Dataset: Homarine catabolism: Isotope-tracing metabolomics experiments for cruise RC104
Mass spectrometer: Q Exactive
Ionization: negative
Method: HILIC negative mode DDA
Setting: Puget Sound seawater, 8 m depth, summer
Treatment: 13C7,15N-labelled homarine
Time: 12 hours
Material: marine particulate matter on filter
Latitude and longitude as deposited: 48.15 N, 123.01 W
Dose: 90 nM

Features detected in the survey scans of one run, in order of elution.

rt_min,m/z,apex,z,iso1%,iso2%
13.36,161.0460,2.6e4,-,-,-
13.36,104.0242,2.4e4,-,-,-
13.36,136.8620,1.9e4,-,-,-
13.36,183.0668,1.3e4,-,-,-
13.38,115.0752,8.6e4,-,-,-
13.38,333.0592,3.8e4,-,-,-
13.38,134.0712,3.1e4,-,-,-
13.38,140.0107,2.7e4,-,-,-
13.38,112.0392,1.6e4,-,-,-
13.40,123.0552,9.6e4,-,-,-
13.40,131.0352,9.2e4,-,-,-
13.40,198.0780,3.3e4,-,-,-
13.40,108.0555,3.0e4,-,-,-
13.40,158.0462,2.0e4,-,-,-
13.40,103.9189,2.0e4,-,-,-
13.40,201.0774,1.8e4,-,-,-
13.40,165.0773,1.7e4,-,-,-
13.40,274.1601,1.3e4,-,-,-
13.45,166.0218,2.7e4,-,-,-
13.45,191.0932,1.8e4,-,-,-
13.47,99.0187,5.9e4,-,-,-
13.47,111.0188,3.9e4,-,-,-
13.47,216.0885,2.5e4,-,-,-
13.47,146.0349,2.4e4,-,-,-
13.47,133.0589,1.7e4,-,-,-
13.47,107.0367,1.6e4,-,-,-
13.47,182.9548,1.6e4,-,-,-
13.47,100.0026,1.5e4,-,-,-
13.50,211.2804,3.1e4,-,-,-
13.50,61.0157,2.2e4,-,-,-
13.50,82.0048,2.0e4,-,-,-
13.51,212.0941,9.0e4,-,-,-
13.51,94.9917,6.8e4,-,-,-
13.51,121.0283,6.3e4,-,-,-
13.51,61.1148,5.6e4,-,-,-
13.51,235.9043,1.5e4,-,-,-
13.54,115.0025,5.4e4,-,-,-
13.54,61.0361,2.8e4,-,-,-
13.54,61.9981,2.4e4,-,-,-
13.54,503.1619,1.5e4,-,-,-
13.55,137.0266,8.6e4,-,-,-
13.55,131.0338,3.1e4,-,-,-
13.58,232.8956,3.6e4,-,-,-
13.58,136.8619,1.7e4,-,-,-
13.58,818.2621,1.5e4,-,-,-
13.58,184.0066,1.3e4,-,-,-
13.60,108.0384,1.8e4,-,-,-
13.60,225.0888,1.6e4,-,-,-
13.60,288.8866,1.5e4,-,-,-
13.60,138.9133,1.5e4,-,-,-
13.60,282.9030,1.5e4,-,-,-
13.62,238.9483,2.2e4,-,-,-
13.62,264.8996,1.6e4,-,-,-
13.62,212.0264,1.5e4,-,-,-
13.62,189.9544,1.5e4,-,-,-
13.62,224.9272,1.4e4,-,-,-
13.62,212.1242,1.4e4,-,-,-
13.64,214.9332,6.8e4,-,-,-
13.64,116.9583,2.1e4,-,-,-
13.64,208.9492,2.0e4,-,-,-
13.64,204.0884,1.5e4,-,-,-
13.69,133.0508,6.4e4,-,-,-
13.69,158.0073,5.4e4,-,-,-
13.69,212.0183,3.6e4,-,-,-
13.69,290.8660,2.3e4,-,-,-
13.69,161.0460,1.8e4,-,-,-
13.69,335.8514,1.6e4,-,-,-
13.71,121.0283,5.9e4,-,-,-
13.71,92.0493,3.4e4,-,-,-
13.73,179.0552,2.5e4,-,-,-
13.73,228.9316,2.0e4,-,-,-
13.73,224.9069,1.5e4,-,-,-
13.73,818.7629,1.5e4,-,-,-
13.73,61.0037,1.4e4,-,-,-
13.73,156.0557,1.4e4,-,-,-
13.73,260.8791,1.4e4,-,-,-
13.76,246.9296,3.1e4,-,-,-
13.76,196.9351,2.6e4,-,-,-
13.76,100.0028,1.7e4,-,-,-
13.76,116.0341,1.7e4,-,-,-
13.76,76.9867,1.5e4,-,-,-
13.77,211.2801,4.3e4,-,-,-
13.77,212.1310,3.9e4,-,-,-
13.77,135.0199,2.9e4,-,-,-
13.79,150.9371,1.9e4,-,-,-
13.82,353.8496,1.5e4,-,-,-
13.84,314.8810,5.3e4,-,-,-
13.84,294.8770,4.0e4,-,-,-
13.84,133.9840,1.8e4,-,-,-
13.86,346.8772,2.8e4,-,-,-
13.86,382.8171,2.2e4,-,-,-
13.89,80.9155,4.1e4,-,-,-
13.89,172.9760,3.2e4,-,-,-
13.89,108.9362,1.7e4,-,-,-
13.89,135.0302,1.4e4,-,-,-
13.89,92.9276,1.4e4,-,-,-
13.91,122.9664,5.5e4,-,-,-
13.91,125.0345,3.7e4,-,-,-
13.91,146.0713,3.6e4,-,-,-
13.91,127.0502,2.2e4,-,-,-
